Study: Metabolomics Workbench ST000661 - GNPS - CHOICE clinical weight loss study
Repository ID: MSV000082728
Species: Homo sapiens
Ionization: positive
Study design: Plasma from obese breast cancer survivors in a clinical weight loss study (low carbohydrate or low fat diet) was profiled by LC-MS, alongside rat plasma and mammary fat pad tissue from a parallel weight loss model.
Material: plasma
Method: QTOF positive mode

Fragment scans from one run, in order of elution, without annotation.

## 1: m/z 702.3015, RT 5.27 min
	184.0735(1000)
	185.0770(74)
	125.0003(65)
	684.5452(48)

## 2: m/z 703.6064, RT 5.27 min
	184.0738(1000)
	185.0766(336)
	186.0782(142)

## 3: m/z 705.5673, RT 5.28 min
	705.5688(1000)
	184.0738(308)
	185.0758(120)
	186.0779(98)
	187.0807(32)
	219.1707(17)
	124.9983(16)
	703.5526(16)

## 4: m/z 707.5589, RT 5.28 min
	707.5645(1000)
	648.4946(314)
	524.4998(214)
	494.4787(48)
	500.4737(35)
	705.3168(19)
	518.4816(18)

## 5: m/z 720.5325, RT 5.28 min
	720.5328(1000)
	500.4825(117)
	518.4840(87)
	690.9995(62)
	680.4315(54)
	184.0732(25)
	461.7877(19)
	654.4055(17)
	280.2604(13)
	629.0039(12)
	718.2727(10)
	444.2250(10)
	280.2753(10)
	680.4598(8)
	650.4366(7)
	524.4978(7)
	86.1050(5)

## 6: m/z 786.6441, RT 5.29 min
	786.6451(1000)
	184.0735(133)
	86.0992(76)
	715.5746(61)
	198.0893(32)
	784.1133(12)
	784.1509(9)
	677.5294(8)
	768.5455(6)

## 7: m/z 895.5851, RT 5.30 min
	701.5587(1000)
	184.0741(236)
	895.5858(179)

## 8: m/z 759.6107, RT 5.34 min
	701.5571(1000)
	184.0731(408)

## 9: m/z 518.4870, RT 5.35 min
	518.4905(1000)
	262.2531(618)
	280.2689(259)
	262.2821(164)

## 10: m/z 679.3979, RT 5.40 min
	679.3950(1000)
	184.0734(283)
	59.0657(171)
	621.3375(163)
	185.0774(81)
	59.0762(63)
	677.2688(42)

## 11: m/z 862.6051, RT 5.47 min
	804.5497(1000)
	862.5956(168)
	184.0717(145)
	602.5215(74)

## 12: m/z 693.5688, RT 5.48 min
	693.5703(1000)
	184.0731(479)
	186.0791(301)
	185.0780(228)
	187.0830(153)
	185.0900(69)
	125.0074(33)

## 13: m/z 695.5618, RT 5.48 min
	695.5684(1000)
	636.4893(286)
	580.5383(233)
	512.5125(134)
	636.5286(84)
	482.4913(12)

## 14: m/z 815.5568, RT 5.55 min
	815.5505(1000)
	184.0747(284)
	195.0359(255)
	219.1735(207)
	233.1901(154)
	798.5380(98)
	798.5682(94)
	756.4667(86)
	621.5116(85)
	632.4745(77)
	757.5512(75)
	742.4754(74)
	389.1967(59)
	626.5279(48)
	752.5242(45)
	757.5233(39)
	116.9723(35)
	756.5295(30)
	755.5161(30)
	804.5474(27)
	754.5493(26)
	744.5486(26)

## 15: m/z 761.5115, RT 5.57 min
	702.4719(1000)
	184.0727(959)
	502.3367(362)
	578.4763(324)
	577.4775(194)
	578.5034(130)
	526.3267(124)
	185.0710(110)
	185.0849(73)
	450.2970(57)

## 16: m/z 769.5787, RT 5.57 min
	769.5720(1000)
	184.0735(248)
	710.4194(68)
	586.5167(42)
	710.4985(23)
	586.4332(12)
	709.4132(12)
	185.0739(12)
	767.0151(10)
	162.9569(10)

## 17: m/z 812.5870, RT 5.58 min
	754.5363(1000)
	184.0733(305)
	752.5171(98)
	753.4832(57)

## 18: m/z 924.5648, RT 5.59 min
	730.5363(1000)
	924.5611(238)
	184.0738(121)

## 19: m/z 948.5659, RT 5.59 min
	754.5337(1000)
	948.5671(426)
	184.0734(143)
	753.5206(53)

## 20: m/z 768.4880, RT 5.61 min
	768.4929(1000)
	184.0738(282)
	709.4213(260)
	547.4671(70)
	569.4570(51)
	569.4688(31)
	162.9551(27)
	310.3112(15)
	766.1322(12)
	693.4429(11)

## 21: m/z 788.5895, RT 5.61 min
	730.5342(1000)
	184.0733(247)
	594.4770(45)

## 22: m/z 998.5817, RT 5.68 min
	804.5511(1000)
	998.5810(274)
	184.0740(106)

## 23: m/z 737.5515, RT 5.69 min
	737.5524(1000)
	678.4821(259)
	554.4913(220)
	735.2292(10)

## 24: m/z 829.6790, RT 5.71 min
	829.6771(1000)
	184.0740(307)
	770.4713(131)
	646.4984(90)
	219.1737(40)
	826.9481(25)
	195.0357(25)
	645.4761(21)
	624.5001(19)
	827.0374(18)
	770.5024(17)
	185.0775(16)
	811.5974(14)
	806.5739(14)

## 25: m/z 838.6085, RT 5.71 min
	780.5538(1000)
	838.5977(217)
	184.0732(167)
	578.5225(72)

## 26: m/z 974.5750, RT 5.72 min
	780.5538(1000)
	974.5801(201)
	184.0743(113)

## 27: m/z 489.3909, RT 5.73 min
	429.3683(1000)
	489.3866(987)
	177.0898(566)
	345.2773(237)
	191.1454(176)
	233.1490(146)
	149.0965(117)
	277.2479(53)
	191.0984(44)

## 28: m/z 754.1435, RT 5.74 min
	184.0765(1000)
	726.5568(472)
	667.4789(181)
	524.3308(80)

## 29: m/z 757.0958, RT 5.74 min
	184.0736(1000)
	125.0003(49)

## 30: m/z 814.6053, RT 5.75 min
	756.5489(1000)
	184.0727(254)
	631.4680(227)
	755.4609(212)
